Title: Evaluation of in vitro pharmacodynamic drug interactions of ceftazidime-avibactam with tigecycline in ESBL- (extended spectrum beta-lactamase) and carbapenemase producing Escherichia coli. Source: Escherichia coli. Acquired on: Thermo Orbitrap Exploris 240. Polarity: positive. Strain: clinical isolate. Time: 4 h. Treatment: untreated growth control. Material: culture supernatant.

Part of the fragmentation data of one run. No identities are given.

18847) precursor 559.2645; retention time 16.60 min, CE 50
|mz|Int.|
|-----|-----|
|84.0806|8|
|109.6363|4|
|228.4173|100|
|255.4279|6|
|284.6768|5|
|383.2812|4|
|489.9812|5|

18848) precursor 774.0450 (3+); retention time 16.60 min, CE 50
|mz|Int.|
|-----|-----|
|212.0740|26|
|224.1501|24|
|228.4195|100|
|300.8794|23|
|411.8102|23|
|419.5516|27|
|529.2213|29|
|592.9960|23|
|613.4470|24|
|753.0410|34|
|907.4970|29|
|1138.2241|28|

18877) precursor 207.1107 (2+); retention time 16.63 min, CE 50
|mz|Int.|
|-----|-----|
|71.8462|6|
|83.0606|8|
|84.0443|27|
|84.0807|20|
|89.8565|5|
|90.6136|6|
|102.0549|6|
|107.0567|5|
|110.0711|56|
|125.9248|5|
|130.0494|7|
|176.1206|6|
|228.4173|100|
|350.5531|5|

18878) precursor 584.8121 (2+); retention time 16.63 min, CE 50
|mz|Int.|
|-----|-----|
|163.3892|19|
|228.4082|100|
|400.1746|19|
|584.8100|32|
|930.4865|21|

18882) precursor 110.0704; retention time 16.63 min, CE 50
|mz|Int.|
|-----|-----|
|56.0496|18|
|83.0604|51|
|93.0446|27|
|110.0714|100|

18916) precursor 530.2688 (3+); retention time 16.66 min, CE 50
|mz|Int.|
|-----|-----|
|217.8015|6|
|228.4172|100|
|546.4930|7|
|634.5886|7|
|704.4161|6|
|712.9960|7|

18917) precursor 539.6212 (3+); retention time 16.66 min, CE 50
|mz|Int.|
|-----|-----|
|228.4079|100|
|228.4387|38|
|296.8246|22|
|1037.7046|19|
|1540.8611|18|

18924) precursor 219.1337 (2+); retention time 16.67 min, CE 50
|mz|Int.|
|-----|-----|
|60.0444|40|
|72.0808|28|
|74.0597|74|
|74.5060|12|
|79.1767|13|
|82.4962|13|
|85.2307|13|
|85.3745|12|
|86.0961|57|
|115.8868|12|
|228.4176|100|
|245.7837|13|

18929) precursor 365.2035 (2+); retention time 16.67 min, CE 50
|mz|Int.|
|-----|-----|
|84.0806|11|
|127.0866|7|
|129.1023|7|
|228.4171|100|
|447.2319|8|
|575.3204|6|
|656.8817|5|

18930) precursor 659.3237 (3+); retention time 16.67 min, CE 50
|mz|Int.|
|-----|-----|
|152.1245|14|
|206.3486|18|
|228.4005|83|
|228.4328|100|
|346.2841|16|
|911.4522|38|
|911.9438|28|
|1165.4121|21|

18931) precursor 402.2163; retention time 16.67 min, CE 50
|mz|Int.|
|-----|-----|
|70.0649|31|
|84.0808|100|
|124.9699|25|
|129.1023|51|
|175.1189|30|

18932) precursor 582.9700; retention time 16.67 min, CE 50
|mz|Int.|
|-----|-----|
|70.0648|100|
|168.0968|60|
|239.8013|64|
|325.2139|54|

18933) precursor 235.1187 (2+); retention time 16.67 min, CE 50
|mz|Int.|
|-----|-----|
|55.6130|15|
|59.0852|16|
|64.9899|16|
|65.1452|17|
|70.0650|30|
|71.4297|15|
|80.2407|15|
|110.0712|100|
|145.9842|15|
|188.0457|14|
|228.4176|34|
|235.1183|90|
|336.4201|15|
|377.3610|15|

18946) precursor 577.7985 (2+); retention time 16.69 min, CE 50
|mz|Int.|
|-----|-----|
|155.0821|24|
|228.4177|100|
|289.9878|22|
|457.3500|21|
|460.5015|21|
|538.0201|22|
|883.8345|25|

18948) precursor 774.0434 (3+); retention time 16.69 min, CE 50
|mz|Int.|
|-----|-----|
|228.3989|48|
|228.4305|100|
|280.6033|25|
|328.2849|19|
|454.2205|20|
|753.0451|41|
|1321.5608|22|

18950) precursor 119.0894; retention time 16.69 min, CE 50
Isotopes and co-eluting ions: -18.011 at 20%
|mz|Int.|
|-----|-----|
|52.0716|26|
|68.3036|27|
|72.0808|38|
|73.0841|100|
|109.3544|28|

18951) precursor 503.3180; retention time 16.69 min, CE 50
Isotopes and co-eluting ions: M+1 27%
|mz|Int.|
|-----|-----|
|84.0807|100|
|129.1025|31|
|276.1565|12|
|498.3260|8|

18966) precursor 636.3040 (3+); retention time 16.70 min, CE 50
|mz|Int.|
|-----|-----|
|220.0286|17|
|228.4122|100|
|682.4955|17|
|776.1298|17|

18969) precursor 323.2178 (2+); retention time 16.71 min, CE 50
|mz|Int.|
|-----|-----|
|80.1272|17|
|81.7530|17|
|84.0806|100|
|86.0961|17|
|111.6593|16|
|129.1025|21|
|173.5654|17|
|190.4609|16|
|228.4020|38|
|228.4326|51|

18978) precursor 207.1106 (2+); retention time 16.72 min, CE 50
|mz|Int.|
|-----|-----|
|73.5597|10|
|84.0441|53|
|84.0810|41|
|102.0547|11|
|109.5799|10|
|110.0712|92|
|122.2128|11|
|228.4175|100|
|283.5651|11|
|410.2786|12|

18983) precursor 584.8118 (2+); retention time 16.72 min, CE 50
|mz|Int.|
|-----|-----|
|136.6789|17|
|168.5515|19|
|228.4057|100|
|228.4363|33|
|350.6567|21|
|584.8107|37|

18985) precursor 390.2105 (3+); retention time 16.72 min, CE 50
|mz|Int.|
|-----|-----|
|228.4014|53|
|228.4319|100|
|299.0923|29|
|529.2710|28|

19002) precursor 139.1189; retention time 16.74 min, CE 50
|mz|Int.|
|-----|-----|
|43.2617|69|
|44.4261|66|
|53.9065|67|
|58.6162|66|
|92.1104|73|
|139.1226|100|

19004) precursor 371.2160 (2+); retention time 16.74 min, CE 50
|mz|Int.|
|-----|-----|
|83.8370|36|
|84.0810|100|
|110.0713|71|
|129.1022|45|
|130.0860|39|
|156.7776|37|
|206.9791|35|
|228.4290|52|
|228.4526|43|
|353.7597|38|

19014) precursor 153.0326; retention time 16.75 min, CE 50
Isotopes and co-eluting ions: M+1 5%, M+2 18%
|mz|Int.|
|-----|-----|
|70.9794|100|
|84.0109|75|
|88.9902|55|
|89.0977|29|
|102.0218|34|
|112.0062|62|
|130.0170|63|

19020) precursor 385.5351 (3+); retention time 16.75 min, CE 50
|mz|Int.|
|-----|-----|
|128.1604|4|
|136.1952|4|
|228.4174|100|
|228.4441|5|
|276.4087|4|
|412.4625|5|
|1112.6285|4|

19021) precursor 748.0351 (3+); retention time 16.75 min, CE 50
|mz|Int.|
|-----|-----|
|228.3665|22|
|228.4167|100|
|228.4928|29|
|239.5824|17|
|434.8836|18|
|877.5768|18|

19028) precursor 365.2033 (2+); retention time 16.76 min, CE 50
|mz|Int.|
|-----|-----|
|84.0808|100|
|98.3766|27|
|115.8159|31|
|123.4600|24|
|125.3261|28|
|129.1025|40|
|168.3323|29|
|209.7897|25|
|228.4007|54|
|228.4279|60|
|246.8227|26|
|250.5873|31|
|265.2441|26|
|317.2691|26|

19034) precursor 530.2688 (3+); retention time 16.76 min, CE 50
|mz|Int.|
|-----|-----|
|162.4655|11|
|228.4178|100|
|281.7617|12|
|311.0689|15|
|491.3582|17|

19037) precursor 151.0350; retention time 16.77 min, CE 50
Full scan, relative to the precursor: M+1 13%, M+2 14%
|mz|Int.|
|-----|-----|
|68.9824|47|
|69.9827|93|
|82.0140|23|
|83.0145|100|
|87.9935|85|
|101.0254|57|
|106.0038|20|
|111.0101|79|
|128.0190|26|
|129.0204|82|
|135.0291|19|

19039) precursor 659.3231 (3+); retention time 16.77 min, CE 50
|mz|Int.|
|-----|-----|
|177.0647|21|
|208.4470|18|
|208.4720|18|
|228.4140|100|
|228.4801|25|
|273.6430|19|

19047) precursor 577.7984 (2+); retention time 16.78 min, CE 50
|mz|Int.|
|-----|-----|
|127.0870|52|
|159.0480|30|
|228.4052|100|
|228.4364|68|
|251.5023|32|
|783.3800|47|

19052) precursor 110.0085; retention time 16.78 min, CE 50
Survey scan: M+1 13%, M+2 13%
|mz|Int.|
|-----|-----|
|67.0202|47|
|70.0651|83|
|84.0810|67|
|88.9900|52|
|95.0597|100|

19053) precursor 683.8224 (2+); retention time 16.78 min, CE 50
|mz|Int.|
|-----|-----|
|172.2014|47|
|228.4105|100|
|322.7928|43|
|688.8534|44|
|1142.9124|46|
|1145.2212|53|

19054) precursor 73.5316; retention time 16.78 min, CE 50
|mz|Int.|
|-----|-----|
|40.3057|14|
|40.9011|14|
|43.8943|15|
|55.6010|15|
|56.0493|100|
|56.0576|56|
|57.0335|56|

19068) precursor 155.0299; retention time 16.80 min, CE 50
|mz|Int.|
|-----|-----|
|84.0810|95|
|86.0089|81|
|86.0962|100|
|90.9906|57|
|108.9309|70|

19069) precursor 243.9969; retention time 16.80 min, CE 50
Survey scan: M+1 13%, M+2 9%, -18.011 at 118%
|mz|Int.|
|-----|-----|
|70.0650|100|
|73.1227|18|
|84.0808|41|
|228.4062|32|
|228.4309|20|

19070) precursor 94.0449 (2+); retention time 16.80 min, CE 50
|mz|Int.|
|-----|-----|
|50.5158|13|
|55.5136|7|
|55.6370|6|
|62.0238|70|
|62.5246|7|
|63.2026|6|
|70.3360|6|
|71.0290|100|
|71.5297|8|
|73.5319|15|
|82.0137|9|
|82.5368|41|
|83.0370|9|
|85.3375|6|

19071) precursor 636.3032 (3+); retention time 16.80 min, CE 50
|mz|Int.|
|-----|-----|
|184.4461|13|
|228.4264|100|
|809.0761|16|

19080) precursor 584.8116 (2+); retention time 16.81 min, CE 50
|mz|Int.|
|-----|-----|
|129.1028|60|
|228.4023|61|
|228.4288|100|
|269.9466|50|
|584.8148|48|
|621.8046|48|
|738.5950|47|
|761.7034|45|
|802.2121|50|
|996.9370|45|

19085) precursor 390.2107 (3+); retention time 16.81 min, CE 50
|mz|Int.|
|-----|-----|
|193.0045|24|
|228.4032|100|
|228.4348|72|
|846.5120|25|

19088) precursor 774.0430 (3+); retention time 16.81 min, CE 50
|mz|Int.|
|-----|-----|
|176.4157|18|
|201.1343|17|
|228.4176|100|
|254.6240|22|
|255.2748|18|
|258.5659|19|
|292.0687|21|
|405.5039|17|
|699.5603|21|
|861.1309|21|
|1333.1449|20|
|2171.8457|22|

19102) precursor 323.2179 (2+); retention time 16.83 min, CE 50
|mz|Int.|
|-----|-----|
|84.0806|100|
|102.9488|16|
|115.2711|14|
|143.5590|12|
|228.4093|72|
|228.4397|22|
|399.2101|12|
|504.7162|11|
|521.1651|12|

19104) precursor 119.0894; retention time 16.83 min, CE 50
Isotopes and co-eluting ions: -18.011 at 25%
|mz|Int.|
|-----|-----|
|42.8104|54|
|53.5624|57|
|57.3809|50|
|68.7282|54|
|73.0841|100|
|89.8667|50|
|107.0530|49|

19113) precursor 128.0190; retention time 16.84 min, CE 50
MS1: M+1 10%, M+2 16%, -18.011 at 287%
|mz|Int.|
|-----|-----|
|55.0543|43|
|70.0648|16|
|82.0649|100|
|100.0753|34|

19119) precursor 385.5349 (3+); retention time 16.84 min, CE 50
|mz|Int.|
|-----|-----|
|129.1031|46|
|161.0455|44|
|228.4180|100|
|423.7136|60|
|578.7148|51|

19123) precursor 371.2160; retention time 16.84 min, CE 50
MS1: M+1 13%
|mz|Int.|
|-----|-----|
|84.0808|100|
|110.0707|43|
|129.1026|41|
|202.8550|33|
|354.6879|33|

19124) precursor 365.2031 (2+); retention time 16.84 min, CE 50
|mz|Int.|
|-----|-----|
|89.3488|18|
|110.3760|13|
|175.1052|16|
|184.6896|13|
|228.4171|100|

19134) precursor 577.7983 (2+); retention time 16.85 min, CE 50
|mz|Int.|
|-----|-----|
|127.0874|61|
|129.1027|70|
|149.4824|41|
|178.0395|46|
|228.4075|100|
|386.8068|42|
|441.0111|44|
|576.2709|52|
|582.4420|46|
|749.9501|57|
|820.2141|47|
|1065.2709|47|

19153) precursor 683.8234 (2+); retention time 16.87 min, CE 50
|mz|Int.|
|-----|-----|
|143.0816|21|
|171.0767|19|
|217.8979|13|
|226.8559|16|
|228.4177|100|
|240.7442|12|
|370.8216|13|
|485.7477|15|
|573.2970|17|
|789.6909|17|
|1322.4077|14|

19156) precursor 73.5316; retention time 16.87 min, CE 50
|mz|Int.|
|-----|-----|
|52.4288|14|
|56.0493|100|
|56.0575|57|
|57.0334|41|
|59.7081|13|

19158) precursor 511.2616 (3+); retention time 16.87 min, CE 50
|mz|Int.|
|-----|-----|
|158.6063|8|
|228.4105|100|
|346.3154|7|
|660.4133|10|
|876.3013|9|
|1420.1615|9|

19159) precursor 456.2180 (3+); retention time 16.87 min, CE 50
|mz|Int.|
|-----|-----|
|154.6442|31|
|191.5253|26|
|228.4140|100|
|321.3978|28|
|459.7640|31|
|526.9579|26|
|1269.9407|34|

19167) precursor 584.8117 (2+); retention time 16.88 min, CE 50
|mz|Int.|
|-----|-----|
|157.2707|12|
|228.4167|100|
|313.2375|10|
|584.8116|28|
|1028.3392|14|

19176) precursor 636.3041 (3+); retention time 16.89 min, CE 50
|mz|Int.|
|-----|-----|
|211.7839|13|
|219.9910|13|
|228.4040|100|
|228.4364|55|
|244.4536|14|
|434.3965|13|
|1245.5826|18|
|1759.8177|18|

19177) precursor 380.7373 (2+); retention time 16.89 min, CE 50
|mz|Int.|
|-----|-----|
|84.0807|47|
|228.4174|100|
|311.8257|12|
|536.1844|12|

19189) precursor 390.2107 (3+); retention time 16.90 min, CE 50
|mz|Int.|
|-----|-----|
|167.4828|15|
|228.4221|100|
|294.1028|16|
|688.1859|16|
|856.5609|17|

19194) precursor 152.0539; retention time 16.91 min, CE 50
|mz|Int.|
|-----|-----|
|54.8968|34|
|63.0065|49|
|69.9826|88|
|77.0439|38|
|83.0148|94|
|87.9934|42|
|106.0492|42|
|111.0097|100|
|129.0207|83|

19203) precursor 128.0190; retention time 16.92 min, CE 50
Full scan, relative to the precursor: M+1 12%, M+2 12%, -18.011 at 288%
|mz|Int.|
|-----|-----|
|55.0542|39|
|82.0650|100|
|90.0379|13|
|100.0759|24|

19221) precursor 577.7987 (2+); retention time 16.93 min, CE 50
|mz|Int.|
|-----|-----|
|124.7626|13|
|127.0875|12|
|129.1030|13|
|140.2156|11|
|221.2141|11|
|228.4169|100|
|263.5412|12|
|342.2288|11|

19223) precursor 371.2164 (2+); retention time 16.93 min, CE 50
|mz|Int.|
|-----|-----|
|81.7646|22|
|84.0808|100|
|110.0711|53|
|122.0715|29|
|129.1031|53|
|195.0890|31|
|211.4924|30|
|228.4237|79|

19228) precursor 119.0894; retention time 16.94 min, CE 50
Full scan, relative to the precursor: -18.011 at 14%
|mz|Int.|
|-----|-----|
|56.9381|39|
|71.9675|33|
|72.0808|52|
|73.0842|100|
|91.0539|45|

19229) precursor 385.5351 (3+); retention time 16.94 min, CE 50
|mz|Int.|
|-----|-----|
|228.4016|100|
|228.4343|100|
|458.8000|26|
|539.8649|24|

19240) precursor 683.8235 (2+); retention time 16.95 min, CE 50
|mz|Int.|
|-----|-----|
|143.0811|29|
|143.1181|28|
|171.0760|30|
|228.3986|44|
|228.4292|100|
|485.7462|43|
|573.2885|50|

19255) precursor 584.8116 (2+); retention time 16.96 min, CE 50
|mz|Int.|
|-----|-----|
|202.8670|65|
|228.4076|72|
|230.0479|55|
|584.8147|100|
|1078.8337|75|
|1158.1246|70|

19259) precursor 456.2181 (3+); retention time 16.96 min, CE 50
|mz|Int.|
|-----|-----|
|228.3978|56|
|228.4301|100|
|402.2126|20|
|1148.2645|17|

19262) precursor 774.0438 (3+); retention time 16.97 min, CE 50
|mz|Int.|
|-----|-----|
|228.4095|100|
|277.1021|17|
|572.3991|19|
|752.7154|43|

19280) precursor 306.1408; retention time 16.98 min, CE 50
|mz|Int.|
|-----|-----|
|132.0541|8|
|152.0667|39|
|169.0950|15|
|178.0585|100|
|180.0620|16|
|233.1269|8|
|276.7023|8|
|280.1622|24|

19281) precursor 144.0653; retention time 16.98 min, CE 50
|mz|Int.|
|-----|-----|
|70.0651|31|
|98.0598|33|
|98.0961|100|
|144.0641|14|

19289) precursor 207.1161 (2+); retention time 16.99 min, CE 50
|mz|Int.|
|-----|-----|
|59.6884|17|
|70.0649|38|
|94.9249|15|
|95.0605|15|
|110.0712|100|
|112.0872|17|
|120.0650|17|
|156.0771|26|
|183.9200|20|
|224.5184|18|
|228.4116|38|
|241.4474|18|
|248.3540|15|
|255.9542|19|

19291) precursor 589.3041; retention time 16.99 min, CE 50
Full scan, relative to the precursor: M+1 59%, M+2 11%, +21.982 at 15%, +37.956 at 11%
|mz|Int.|
|-----|-----|
|70.0653|9|
|134.1426|7|
|152.0666|43|
|180.0622|12|
|235.1391|9|
|262.1508|32|
|280.1620|100|
|306.1429|26|
|390.0106|8|
|445.1433|8|
|533.4621|9|

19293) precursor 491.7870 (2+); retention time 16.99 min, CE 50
|mz|Int.|
|-----|-----|
|110.0719|51|
|137.2650|46|
|228.4070|100|
|428.6630|46|
|632.4193|53|
|737.4135|58|
|897.8052|47|

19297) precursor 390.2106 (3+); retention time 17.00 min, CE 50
|mz|Int.|
|-----|-----|
|179.1762|27|
|228.4154|100|

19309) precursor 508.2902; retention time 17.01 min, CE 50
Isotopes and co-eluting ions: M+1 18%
|mz|Int.|
|-----|-----|
|58.0652|59|
|70.0651|26|
|168.0682|72|
|225.1260|100|

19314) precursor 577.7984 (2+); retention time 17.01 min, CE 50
|mz|Int.|
|-----|-----|
|228.4034|100|
|228.4344|76|
|240.6119|25|
|363.9228|26|
|468.3954|25|
|810.0441|26|
|845.6258|24|

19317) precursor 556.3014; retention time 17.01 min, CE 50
|mz|Int.|
|-----|-----|
|70.0652|22|
|74.6033|18|
|76.0083|16|
|112.0727|16|
|228.3764|33|
|228.4243|100|
|295.4350|17|

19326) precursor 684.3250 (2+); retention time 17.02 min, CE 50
|mz|Int.|
|-----|-----|
|171.0761|26|
|188.2034|20|
|228.3999|79|
|228.4319|100|
|331.9758|22|
|349.4384|21|
|485.7474|42|
|517.7490|28|
|573.2883|37|

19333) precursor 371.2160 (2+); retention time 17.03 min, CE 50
|mz|Int.|
|-----|-----|
|84.0809|52|
|93.0925|11|
|110.0711|29|
|114.6642|12|
|122.3190|13|
|147.1155|14|
|149.4648|13|
|202.9042|14|
|228.4178|100|
|389.8671|12|
|433.8087|13|

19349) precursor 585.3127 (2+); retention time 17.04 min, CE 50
|mz|Int.|
|-----|-----|
|148.2414|7|
|228.3943|15|
|228.4252|100|
|265.6506|6|
|580.8293|8|

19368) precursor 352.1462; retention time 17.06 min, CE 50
|mz|Int.|
|-----|-----|
|70.0651|96|
|84.0807|85|
|86.0965|100|
|206.9658|77|

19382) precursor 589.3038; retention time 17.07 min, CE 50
|mz|Int.|
|-----|-----|
|70.0650|28|
|152.0668|36|
|262.1524|42|
|280.1616|100|

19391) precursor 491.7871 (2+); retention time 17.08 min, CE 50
|mz|Int.|
|-----|-----|
|110.0713|52|
|176.1177|41|
|197.1286|25|
|220.3920|24|
|228.4062|100|
|341.0019|21|
|355.2236|34|
|369.2170|44|
|411.7629|36|
|420.9900|22|
|425.7574|22|
|455.1305|22|

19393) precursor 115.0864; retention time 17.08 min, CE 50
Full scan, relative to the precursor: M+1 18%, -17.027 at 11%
|mz|Int.|
|-----|-----|
|70.0650|100|
|90.2032|3|
|115.0868|11|

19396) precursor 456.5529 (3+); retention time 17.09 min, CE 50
|mz|Int.|
|-----|-----|
|143.1181|23|
|224.6890|21|
|228.4083|100|
|228.4399|32|
|339.1785|25|
|440.9910|21|

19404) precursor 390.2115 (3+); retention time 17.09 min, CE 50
|mz|Int.|
|-----|-----|
|138.9209|26|
|150.4117|23|
|154.2494|26|
|228.4240|100|
|298.8026|23|
|465.7416|25|

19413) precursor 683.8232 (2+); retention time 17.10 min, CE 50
|mz|Int.|
|-----|-----|
|143.0827|19|
|154.2659|20|
|228.3987|41|
|228.4295|100|
|243.2116|19|
|343.1871|20|
|485.7396|23|
|573.2924|22|
|658.9435|18|
|1120.8544|22|
|1177.7045|20|
|1208.2958|19|

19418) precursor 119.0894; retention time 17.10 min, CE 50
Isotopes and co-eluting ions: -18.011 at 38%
|mz|Int.|
|-----|-----|
|72.0806|41|
|73.0840|100|
|91.0545|32|
|103.0542|36|

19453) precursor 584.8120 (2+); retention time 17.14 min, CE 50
|mz|Int.|
|-----|-----|
|139.9359|13|
|146.0594|12|
|178.6246|12|
|180.5309|12|
|228.3932|27|
|228.4172|100|
|285.3992|13|
|501.2516|12|
|635.9984|14|
|652.9075|13|
|685.7923|13|
|789.1375|12|
|924.9776|13|
|1123.1516|13|

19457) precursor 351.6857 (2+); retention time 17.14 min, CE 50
|mz|Int.|
|-----|-----|
|80.5008|27|
|88.3006|25|
|110.2796|26|
|223.9882|24|
|228.4113|100|
|276.6041|28|

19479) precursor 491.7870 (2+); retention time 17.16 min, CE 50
|mz|Int.|
|-----|-----|
|110.0711|100|
|156.0947|17|
|173.1211|16|
|176.1188|18|
|197.1292|34|
|228.4099|94|
|355.2205|33|
|411.7666|50|
|480.7786|17|
|737.4323|34|

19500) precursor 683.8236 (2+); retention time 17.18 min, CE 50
|mz|Int.|
|-----|-----|
|171.0789|25|
|228.4180|100|
|352.0896|32|
|622.5680|23|
